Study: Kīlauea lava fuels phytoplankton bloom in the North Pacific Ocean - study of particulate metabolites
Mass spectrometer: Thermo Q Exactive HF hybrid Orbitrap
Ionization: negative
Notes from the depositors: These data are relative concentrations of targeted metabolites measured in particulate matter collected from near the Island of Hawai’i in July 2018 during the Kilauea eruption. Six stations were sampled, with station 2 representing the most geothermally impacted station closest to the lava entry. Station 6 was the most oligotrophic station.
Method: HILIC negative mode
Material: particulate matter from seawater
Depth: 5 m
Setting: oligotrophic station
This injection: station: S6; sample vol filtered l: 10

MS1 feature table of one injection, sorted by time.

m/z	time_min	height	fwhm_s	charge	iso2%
234.9216	10.12	1.2e5	42	-	-
187.0971	10.13	1.8e5	9	-	-
366.8868	10.13	1.2e5	39	-	-
242.7867	10.13	1.1e5	33	-	-
332.9166	10.13	8.4e4	28	-	-
190.9000	10.15	6.0e4	9	-	-
110.8979	10.15	4.5e4	10	-	-
212.9477	10.18	3.1e5	12	1	57
290.8712	10.18	1.3e5	29	-	-
172.9104	10.18	1.2e5	41	-	-
238.7926	10.18	9.1e4	34	-	-
430.8356	10.18	5.0e4	6	-	-
128.7827	10.18	4.3e4	6	-	-
168.9159	10.19	3.4e5	59	-	-
170.9962	10.19	1.6e5	32	-	-
156.9963	10.19	5.2e4	14	-	-
197.8075	10.19	4.8e4	6	-	-
60.9475	10.19	4.2e4	5	-	-
169.9167	10.22	9.3e4	67	-	-
137.8908	10.22	5.0e4	18	-	-
132.4919	10.22	4.6e4	19	-	-
310.9024	10.24	1.8e5	43	-	-
128.5154	10.24	1.1e5	8	-	-
302.0291	10.24	1.1e5	12	-	-
433.9259	10.24	7.9e4	12	-	-
133.2805	10.24	5.8e4	7	-	-
292.8918	10.25	2.0e5	44	-	-
342.0001	10.25	9.0e4	8	-	-
72.9919	10.25	4.5e4	8	-	-
150.0552	10.27	1.5e5	11	-	-
431.9286	10.27	8.4e4	7	-	-
192.8056	10.27	6.9e4	31	-	-
200.0924	10.27	6.9e4	8	-	-
245.0434	10.27	6.4e4	9	-	-
435.9225	10.27	4.7e4	7	-	-
257.9392	10.29	7.5e4	24	-	-
132.9136	10.29	4.8e4	17	-	-
154.8977	10.29	3.3e4	7	-	-
341.0048	10.30	8.7e4	7	-	-
96.9534	10.30	4.9e4	9	-	-
370.8694	10.32	1.4e5	33	-	-
169.0975	10.32	7.0e4	33	-	-
192.8738	10.32	5.3e4	19	-	-
128.9991	10.33	4.4e4	18	-	-
289.0699	10.35	3.5e5	11	-	-
291.0670	10.35	1.4e5	10	-	-
143.1070	10.35	4.8e4	14	-	-
294.8885	10.35	4.7e4	10	-	-
219.0453	10.36	9.2e4	15	-	-
116.9166	10.36	8.6e4	68	-	-
217.0483	10.39	2.5e5	22	-	-
213.0728	10.39	5.2e4	7	-	-
196.8013	10.41	9.2e4	20	-	-
365.8896	10.41	6.7e4	12	-	-
202.8600	10.41	4.1e4	9	-	-
346.8798	10.44	8.5e4	18	-	-
130.5038	10.47	1.4e5	12	-	-
133.2805	10.47	5.7e4	9	-	-
293.8915	10.47	4.1e4	21	-	-
128.5153	10.49	1.3e5	9	-	-
87.0076	10.50	6.2e4	43	-	-
187.0607	10.53	1.6e5	10	-	-
135.9201	10.53	9.4e4	24	-	-
143.0452	10.53	8.0e4	5	-	-
250.9316	10.53	7.2e4	10	-	-
287.1252	10.55	1.2e5	8	-	-
308.8780	10.55	1.1e5	11	-	-
155.0107	10.55	8.6e4	6	-	-
306.8807	10.55	7.5e4	11	-	-
310.8752	10.56	6.5e4	6	-	-
108.9009	10.56	5.9e4	11	-	-
138.8590	10.58	5.3e4	5	-	-
169.0976	10.59	5.9e4	12	-	-
95.9790	10.59	4.1e4	6	-	-
115.9198	10.63	7.4e4	64	-	-
130.5037	10.64	1.7e5	12	-	-
128.5153	10.64	1.4e5	9	-	-
96.9210	10.66	1.0e5	10	-	-
242.7867	10.66	7.2e4	7	-	-
106.0400	10.67	2.5e5	6	-	-
227.7478	10.67	7.1e4	18	-	-
840.0036	10.67	5.4e4	9	-	-
167.0125	10.69	1.0e5	15	-	-
172.9103	10.69	6.1e4	13	-	-
257.9251	10.72	5.4e4	24	-	-
311.9125	10.72	5.2e4	11	-	-
127.8965	10.72	5.1e4	12	-	-
72.9919	10.72	3.2e4	7	-	-
123.9010	10.73	2.7e5	23	-	-
112.9845	10.73	7.4e4	46	-	-
197.9577	10.73	4.8e4	8	-	-
169.0975	10.75	3.9e4	7	-	-
99.9247	10.76	1.2e5	30	-	-
152.8558	10.76	3.9e4	7	-	-
128.5154	10.78	1.3e5	11	-	-
215.0326	10.78	9.2e4	15	-	-
283.1303	10.78	6.9e4	7	-	-
404.5597	10.78	6.5e4	8	-	-
327.1203	10.79	2.1e5	10	-	-
236.1140	10.79	1.5e5	6	-	-
198.9539	10.81	1.8e5	54	-	-
125.9454	10.81	1.7e5	9	-	-
286.1068	10.81	1.1e5	8	-	-
677.0006	10.81	8.3e4	5	-	-
154.0170	10.82	1.5e5	6	-	-
839.3395	10.82	1.4e5	15	-	-
464.9873	10.82	1.2e5	17	-	-
697.3303	10.82	8.6e4	14	-	-
108.9009	10.82	6.7e4	10	-	-
144.9690	10.86	3.5e5	14	-	-
836.0118	10.86	2.6e5	5	1	-
837.3417	10.86	2.5e5	13	-	-
245.0434	10.86	2.0e5	5	-	-
517.9901	10.86	1.3e5	16	-	-
835.3445	10.86	1.2e5	12	-	-
260.9442	10.86	5.9e4	5	-	-
838.0067	10.87	3.1e5	11	-	-
125.9454	10.87	3.0e5	10	-	-
836.6753	10.87	2.1e5	10	-	-
840.0030	10.87	1.9e5	11	-	-
498.3258	10.87	1.9e5	7	-	-
330.4817	10.87	1.7e5	13	-	-
106.9216	10.87	1.6e5	12	-	-
355.9850	10.87	1.6e5	12	-	-
310.9025	10.87	1.6e5	6	-	-
331.4806	10.87	1.5e5	11	-	-
364.8897	10.87	1.4e5	8	-	-
783.0055	10.87	1.3e5	6	-	-
209.9338	10.87	1.3e5	7	-	-
409.9866	10.87	1.2e5	15	-	-
659.9983	10.87	1.1e5	12	-	-
490.4902	10.87	1.1e5	15	-	-
250.9766	10.87	1.1e5	13	-	-
357.9820	10.87	9.4e4	10	-	-
366.8870	10.87	8.8e4	5	-	-
381.4878	10.87	6.7e4	5	-	-
210.9314	10.89	3.5e5	7	-	-
288.9095	10.89	3.2e5	8	-	-
233.9241	10.89	1.9e5	7	-	-
292.8919	10.89	1.9e5	7	-	-
497.6604	10.89	1.7e5	12	-	-
695.9989	10.89	1.7e5	13	-	-
694.0028	10.89	1.7e5	13	-	-
287.9119	10.89	1.5e5	4	-	-
640.9991	10.89	1.2e5	10	-	-
489.4917	10.89	1.2e5	12	-	-
128.9988	10.89	1.2e5	8	-	-
91.9656	10.89	1.2e5	11	-	-
234.9215	10.89	8.5e4	5	-	-
553.3261	10.89	8.5e4	5	-	-
127.9424	10.89	7.5e4	19	-	-
370.8697	10.89	7.4e4	5	-	-
328.4847	10.90	1.9e5	14	-	-
692.6712	10.90	1.8e5	5	-	-
227.7523	10.90	1.3e5	16	-	-
605.6632	10.90	1.2e5	8	-	-
460.9931	10.90	1.2e5	12	-	-
142.9143	10.90	1.2e5	8	-	-
94.9300	10.90	1.1e5	19	-	-
199.9698	10.90	1.1e5	12	-	-
132.9136	10.90	1.0e5	16	-	-
299.9858	10.90	9.5e4	10	-	-
407.9897	10.90	9.3e4	10	-	-
802.0042	10.90	9.1e4	16	-	-
96.9271	10.90	6.7e4	13	-	-
487.4947	10.90	6.2e4	11	-	-
130.9156	10.92	2.9e5	11	-	-
131.2744	10.92	2.6e5	16	-	-
499.6566	10.92	2.5e5	9	-	-
129.2685	10.92	2.3e5	15	-	-
130.5037	10.92	2.3e5	12	-	-
128.5151	10.92	2.2e5	11	-	-
354.9863	10.92	1.8e5	12	-	-
303.9800	10.92	1.6e5	12	-	-
133.2805	10.92	1.2e5	12	-	-
658.0017	10.92	1.1e5	12	-	-
246.9824	10.92	1.0e5	14	-	-
95.9191	10.92	9.3e4	15	-	-
658.6665	10.92	9.2e4	9	-	-
428.3200	10.92	8.9e4	9	-	-
358.9806	10.92	8.8e4	9	-	-
130.7776	10.92	8.3e4	31	-	-
150.8598	10.93	3.2e5	14	-	-
93.9219	10.93	1.5e5	9	-	-
82.9529	10.93	1.5e5	5	-	-
731.5013	10.93	1.4e5	8	-	-
551.9949	10.93	1.3e5	12	-	-
268.9017	10.93	1.2e5	10	-	-
785.0038	10.93	9.5e4	8	-	-
123.9483	10.95	3.2e5	13	-	-
130.8602	10.95	2.5e5	15	-	-
254.7702	10.95	2.3e5	8	-	-
838.6732	10.95	1.6e5	14	-	-
551.3287	10.95	1.3e5	8	-	-
488.4938	10.95	1.1e5	8	-	-
130.9983	10.95	8.6e4	13	-	-
203.0557	10.96	2.5e5	5	-	-
301.9829	10.96	2.0e5	11	-	-
693.3360	10.96	1.6e5	7	-	-
783.6724	10.96	1.4e5	11	-	-
